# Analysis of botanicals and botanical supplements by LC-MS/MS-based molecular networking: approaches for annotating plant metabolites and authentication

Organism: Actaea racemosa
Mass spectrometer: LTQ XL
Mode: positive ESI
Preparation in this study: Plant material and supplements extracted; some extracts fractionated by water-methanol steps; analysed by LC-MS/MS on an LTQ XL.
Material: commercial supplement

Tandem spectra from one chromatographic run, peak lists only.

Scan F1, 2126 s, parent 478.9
M/Z	Relative intensity
215.0	0.184
260.3	0.089
335.0	0.121
345.0	0.255
348.0	0.099
348.9	1.000
359.1	0.118
394.2	0.135
399.4	0.180
418.6	0.113
429.1	0.241
432.9	0.154
433.8	0.092
435.3	0.121
442.0	0.083
447.2	0.174
448.4	0.126
449.7	0.184
450.6	0.137
455.4	0.168
456.4	0.192
460.4	0.274
462.3	0.119
468.2	0.189
469.2	0.346
470.9	0.125
478.5	0.103
479.2	0.106

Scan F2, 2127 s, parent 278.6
M/Z	Relative intensity
121.0	0.153
122.9	0.331
200.9	0.685
209.1	0.134
219.1	0.450
221.0	0.518
231.2	0.307
232.9	1.000
234.0	0.360
235.2	0.209
236.1	0.170
237.1	0.133
242.6	0.142
245.2	0.129
246.0	0.487
247.0	0.226
248.0	0.136
249.1	0.237
250.5	0.281
251.2	0.144
256.1	0.292
257.5	0.618
260.2	0.168
261.1	0.595
262.1	0.187
263.3	0.614
264.7	0.137
268.9	0.235

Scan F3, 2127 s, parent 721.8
M/Z	Relative intensity
334.5	0.224
397.3	1.000
401.2	0.148
437.1	0.175
465.3	0.234
466.4	0.104
479.4	0.205
559.4	0.129
562.4	0.159
591.1	0.207
628.2	0.349
629.1	0.149
637.4	0.262
644.2	0.109
661.9	0.116
663.3	0.196
675.4	0.211
677.9	0.131
683.8	0.106
689.5	0.104
690.6	0.192
699.5	0.245
703.7	0.103
705.5	0.402
712.3	0.202
713.3	0.103
716.1	0.201
721.4	0.292

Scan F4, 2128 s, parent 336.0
M/Z	Relative intensity
189.0	0.041
206.8	0.067
210.0	0.036
215.0	0.222
223.0	0.117
241.0	0.034
262.5	0.031
273.2	0.041
276.6	0.043
289.0	0.072
290.0	0.052
291.2	0.035
293.4	0.034
294.3	0.082
295.2	1.000
303.3	0.044
304.1	0.045
305.1	0.036
312.8	0.108
314.3	0.056
315.3	0.031
317.1	0.069
318.0	0.033
319.4	0.047
320.3	0.067
321.2	0.140
323.5	0.031
327.4	0.036

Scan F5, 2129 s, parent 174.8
M/Z	Relative intensity
70.9	0.025
84.8	0.398
88.8	0.074
98.9	0.193
100.8	0.034
115.0	0.028
116.1	0.028
116.9	0.289
127.9	0.093
128.8	0.441
129.8	0.118
130.8	0.092
133.0	0.113
138.8	0.038
140.9	0.035
141.8	0.411
142.9	1.000
145.0	0.045
145.9	0.092
147.0	0.225
153.8	0.088
156.0	0.043
157.0	0.138
158.3	0.110
160.1	0.118
160.9	0.057

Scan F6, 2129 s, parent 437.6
M/Z	Relative intensity
288.1	0.075
306.9	0.207
323.3	0.094
352.9	0.072
357.2	0.105
375.9	0.097
376.8	0.096
377.5	0.133
379.5	0.089
388.0	0.125
390.9	0.111
392.0	0.072
393.2	0.110
394.6	0.431
395.6	0.271
403.2	0.090
405.3	0.146
407.3	0.146
412.5	0.095
413.9	0.103
417.0	0.067
419.1	0.171
421.6	0.076
422.5	0.089
428.0	0.496
429.2	0.389
429.9	0.274
437.3	1.000

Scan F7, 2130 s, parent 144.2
M/Z	Relative intensity
84.8	0.303
85.8	0.041
97.9	0.053
99.8	0.236
102.9	0.071
111.8	0.468
123.1	0.021
125.8	1.000
128.0	0.063
129.9	0.044
143.9	0.038

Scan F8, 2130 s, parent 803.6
M/Z	Relative intensity
326.4	0.139
482.2	0.230
505.6	0.172
521.5	0.193
547.5	0.238
673.2	0.348
674.1	0.268
686.1	0.149
734.8	0.758
735.8	0.197
738.9	0.138
742.8	0.516
743.7	0.223
745.0	0.253
745.7	0.140
747.0	0.213
756.7	1.000
757.8	0.641
758.8	0.200
770.9	0.313
771.8	0.582
773.6	0.209
780.9	0.146
785.0	0.845
786.0	0.194
794.4	0.242
795.5	0.162
803.4	0.501

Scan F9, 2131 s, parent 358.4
M/Z	Relative intensity
198.2	0.042
203.3	0.033
209.4	0.035
214.9	0.164
228.8	1.000
238.3	0.034
254.3	0.043
269.1	0.084
270.1	0.058
282.4	0.037
312.3	0.092
313.2	0.108
315.2	0.131
316.5	0.045
317.1	0.191
321.2	0.064
326.1	0.110
335.1	0.114
335.9	0.066
337.4	0.081
340.4	0.074
342.2	0.043
343.3	0.046
345.2	0.036
348.4	0.080
349.2	0.137
350.3	0.091
358.1	0.048

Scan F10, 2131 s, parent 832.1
M/Z	Relative intensity
249.0	0.038
251.1	0.100
265.1	0.037
267.1	0.191
269.0	0.035
281.1	0.332
284.8	0.030
298.9	0.026
325.0	0.028
327.1	0.034
341.1	0.095
355.1	1.000
415.1	0.055
429.2	0.110
503.1	0.082
814.4	0.031

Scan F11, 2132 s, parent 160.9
M/Z	Relative intensity
84.9	0.357
113.8	0.020
114.9	0.413
122.7	0.021
127.9	0.379
128.9	1.000
129.9	0.031
130.9	0.035
132.0	0.025
133.0	0.078
143.0	0.071
144.5	0.039
145.7	0.041
146.9	0.057
159.1	0.023
161.2	0.041

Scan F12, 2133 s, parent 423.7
M/Z	Relative intensity
292.9	1.000
293.9	0.110
295.3	0.077
319.1	0.107
323.3	0.071
335.2	0.068
337.2	0.059
348.9	0.072
363.2	0.100
365.3	0.100
366.9	0.067
377.3	0.378
378.7	0.057
379.9	0.056
381.0	0.087
390.6	0.081
391.3	0.132
394.2	0.071
395.2	0.134
396.4	0.057
399.3	0.063
402.3	0.111
404.7	0.081
405.5	0.256
406.4	0.057
408.3	0.106
414.1	0.393
415.3	0.052

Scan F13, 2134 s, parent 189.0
M/Z	Relative intensity
84.8	0.048
112.0	0.042
115.0	0.039
116.8	0.022
119.1	0.029
130.2	0.026
143.0	0.667
144.2	0.030
144.8	0.368
146.0	0.040
147.0	0.024
157.0	1.000
159.0	0.031
160.8	0.177
168.4	0.023
171.0	0.071
174.3	0.047
175.0	0.049
188.9	0.081

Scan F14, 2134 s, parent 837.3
M/Z	Relative intensity
251.0	0.074
253.1	0.124
267.0	0.277
268.1	0.234
269.0	0.229
270.2	0.177
281.1	0.286
282.1	0.204
283.1	0.348
284.1	0.140
302.3	0.085
343.2	0.116
355.1	0.609
356.2	0.729
357.1	1.000
358.1	0.668
359.1	0.593
360.0	0.113
431.1	0.089
505.2	0.174
507.0	0.203
593.0	0.078
706.8	0.132
760.7	0.103
768.9	0.131
804.9	0.080
826.7	0.074
837.1	0.369

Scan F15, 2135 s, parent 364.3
M/Z	Relative intensity
223.0	0.141
237.2	0.079
243.2	0.038
244.3	0.041
251.4	0.066
277.1	0.044
300.5	0.048
301.2	0.041
307.0	0.045
317.9	0.037
323.2	1.000
332.5	0.049
333.3	0.059
335.5	0.084
339.6	0.067
340.4	0.074
341.3	0.051
342.3	0.123
343.3	0.385
345.7	0.051
346.5	0.065
347.4	0.048
349.0	0.049
351.7	0.065
355.4	0.194
356.2	0.076
360.6	0.041
364.5	0.081

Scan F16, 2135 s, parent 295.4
M/Z	Relative intensity
94.9	0.037
104.9	0.101
106.8	0.088
118.9	0.069
120.9	0.068
123.0	0.046
124.9	0.041
132.9	0.055
135.0	0.059
136.9	0.080
149.1	0.056
150.9	0.117
165.0	0.176
177.1	0.046
179.0	0.132
191.0	0.081
193.0	0.248
194.2	0.050
205.0	0.035
217.1	0.038
219.1	0.104
221.1	0.110
237.0	0.039
245.1	0.054
247.1	0.122
249.1	0.066
263.0	0.054
295.2	1.000

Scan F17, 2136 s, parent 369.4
M/Z	Relative intensity
201.1	0.059
215.0	0.081
227.2	0.085
236.5	0.074
238.4	0.062
239.3	0.062
243.1	0.084
261.5	0.065
281.2	0.064
291.2	0.070
295.2	0.181
297.4	0.134
309.0	0.171
311.3	0.139
323.2	0.391
337.3	1.000
339.0	0.096
340.5	0.101
346.8	0.146
348.8	0.060
351.2	0.385
352.2	0.069
353.4	0.157
354.7	0.136
355.3	0.102
358.7	0.113
360.2	0.269
361.1	0.133

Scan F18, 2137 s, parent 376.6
M/Z	Relative intensity
182.8	0.172
188.9	0.114
206.1	0.438
215.1	0.281
250.2	0.324
251.3	0.213
257.2	0.208
258.5	0.120
271.1	0.182
281.3	0.154
285.3	0.095
309.2	0.183
315.7	0.131
330.0	0.271
331.1	0.157
332.3	0.169
343.5	0.093
354.2	0.165
355.3	0.245
358.4	0.166
360.4	1.000
361.1	0.382
361.9	0.146
367.0	0.109
367.7	0.141
368.5	0.118
369.3	0.802
370.6	0.127

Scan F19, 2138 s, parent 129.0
M/Z	Relative intensity
70.9	0.091
83.9	0.037
86.8	0.021
87.8	0.039
96.9	1.000
98.9	0.024
100.8	0.225
107.9	0.026
108.9	0.838
110.8	0.026
113.9	0.025
114.9	0.150
127.0	0.172
129.0	0.064

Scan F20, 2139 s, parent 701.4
M/Z	Relative intensity
377.3	0.589
379.4	0.188
388.9	0.116
460.0	0.152
499.2	0.114
515.4	0.177
536.3	0.159
555.5	0.154
556.3	0.313
562.6	0.110
571.0	0.839
589.6	0.120
607.1	0.124
633.1	0.677
639.8	0.160
642.8	0.188
654.9	0.463
658.3	0.143
667.0	0.140
669.7	0.237
677.7	0.271
678.5	0.152
679.6	0.112
683.7	0.156
684.4	0.214
687.7	0.157
688.7	0.400
701.8	1.000

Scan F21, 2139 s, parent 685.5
M/Z	Relative intensity
294.7	0.276
425.3	0.491
455.3	0.232
521.3	0.356
524.1	0.371
548.9	0.343
555.1	0.996
595.3	0.220
605.4	0.256
611.5	0.237
616.9	0.748
624.6	0.290
625.6	0.707
627.1	0.395
638.8	0.375
639.5	0.692
644.1	0.245
651.5	0.464
653.8	0.646
654.7	0.479
662.2	0.524
666.7	0.432
669.6	0.227
672.8	0.357
675.1	0.295
675.8	0.452
678.4	0.298
685.7	1.000

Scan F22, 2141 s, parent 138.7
M/Z	Relative intensity
56.8	0.025
81.0	0.046
82.0	0.041
92.9	0.104
93.9	0.085
94.9	0.136
96.8	0.184
97.8	0.034
102.9	0.044
105.8	0.733
106.9	0.554
108.9	0.042
110.0	0.118
110.9	0.056
117.0	0.029
118.0	0.181
120.9	1.000
122.2	0.066
124.0	0.077
130.8	0.022
132.0	0.036
136.0	0.076
139.0	0.193

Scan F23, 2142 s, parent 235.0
M/Z	Relative intensity
122.9	0.048
144.8	0.056
171.2	0.052
175.0	0.048
179.1	0.385
188.0	0.039
189.1	0.189
190.1	0.034
191.2	0.039
193.0	0.113
193.9	0.046
197.1	0.037
198.1	0.059
198.9	0.041
201.9	0.054
202.9	1.000
206.7	0.042
211.6	0.052
212.7	0.075
214.3	0.082
214.9	0.054
216.7	0.216
217.4	0.120
218.2	0.299
219.0	0.146
220.5	0.144
225.9	0.135
226.6	0.042

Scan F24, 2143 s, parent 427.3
M/Z	Relative intensity
206.9	0.250
207.9	0.059
221.1	0.223
222.1	0.069
267.0	0.090
279.2	0.426
296.5	0.089
306.8	0.072
316.3	1.000
317.1	0.158
323.3	0.142
324.5	0.080
346.4	0.077
351.1	0.099
353.3	0.165
381.2	0.213
383.3	0.188
384.3	0.065
390.4	0.057
394.2	0.086
395.3	0.087
397.5	0.057
403.3	0.079
404.3	0.102
405.9	0.073
410.7	0.131
411.9	0.128
418.4	0.126

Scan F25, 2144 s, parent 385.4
M/Z	Relative intensity
205.2	0.103
241.0	0.104
253.2	0.117
279.2	0.102
295.3	0.339
317.0	0.134
321.2	0.112
324.5	0.228
339.2	0.344
340.1	0.117
340.9	0.104
353.1	1.000
354.1	0.224
355.0	0.099
356.1	0.248
359.6	0.125
362.1	0.611
364.1	0.164
365.2	0.391
366.1	0.123
367.3	0.468
368.1	0.127
369.1	0.323
371.0	0.130
375.7	0.474
376.6	0.324
378.8	0.155
385.0	0.213

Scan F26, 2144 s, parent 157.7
M/Z	Relative intensity
84.8	0.198
98.9	0.204
113.9	0.023
115.9	0.023
125.0	0.132
125.9	1.000
137.0	0.037
138.9	0.047
141.1	0.022

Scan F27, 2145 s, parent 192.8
M/Z	Relative intensity
119.0	0.025
126.9	0.033
133.2	0.040
147.1	0.050
148.9	0.073
151.0	0.043
155.1	0.038
159.1	0.035
160.0	0.141
160.9	1.000
162.9	0.142
171.0	0.036
173.9	0.051
175.0	0.116
176.2	0.176
178.3	0.038
180.9	0.053
185.1	0.089
192.8	0.064

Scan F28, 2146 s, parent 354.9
M/Z	Relative intensity
225.0	0.112
267.1	1.000
284.9	0.254
293.2	0.060
294.3	0.069
295.3	0.726
296.3	0.318
309.1	0.112
310.7	0.109
313.2	0.121
314.2	0.086
319.0	0.089
323.3	0.130
325.3	0.059
326.2	0.072
327.1	0.062
329.1	0.059
330.9	0.063
333.4	0.071
334.1	0.071
336.6	0.125
337.3	0.105
340.2	0.113
344.1	0.064
344.9	0.102
345.9	0.107
348.2	0.108
354.7	0.182

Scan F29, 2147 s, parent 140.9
M/Z	Relative intensity
94.9	0.028
96.8	0.551
98.8	0.083
99.9	0.041
108.9	1.000
113.0	0.034
122.0	0.024
122.9	0.042
124.1	0.027
127.0	0.304
128.8	0.025

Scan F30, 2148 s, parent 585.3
M/Z	Relative intensity
217.9	0.201
245.2	0.205
300.0	0.241
346.5	0.151
455.1	0.585
457.3	0.178
511.2	0.286
517.0	0.632
524.2	0.329
525.6	0.279
526.7	0.484
527.5	0.157
529.1	0.418
538.7	0.359
539.5	0.260
540.5	0.475
550.6	0.235
552.4	0.473
553.2	0.219
561.4	0.199
562.1	0.173
565.3	0.196
567.4	0.372
570.6	0.371
575.2	0.384
578.7	0.341
583.2	0.219
585.1	1.000
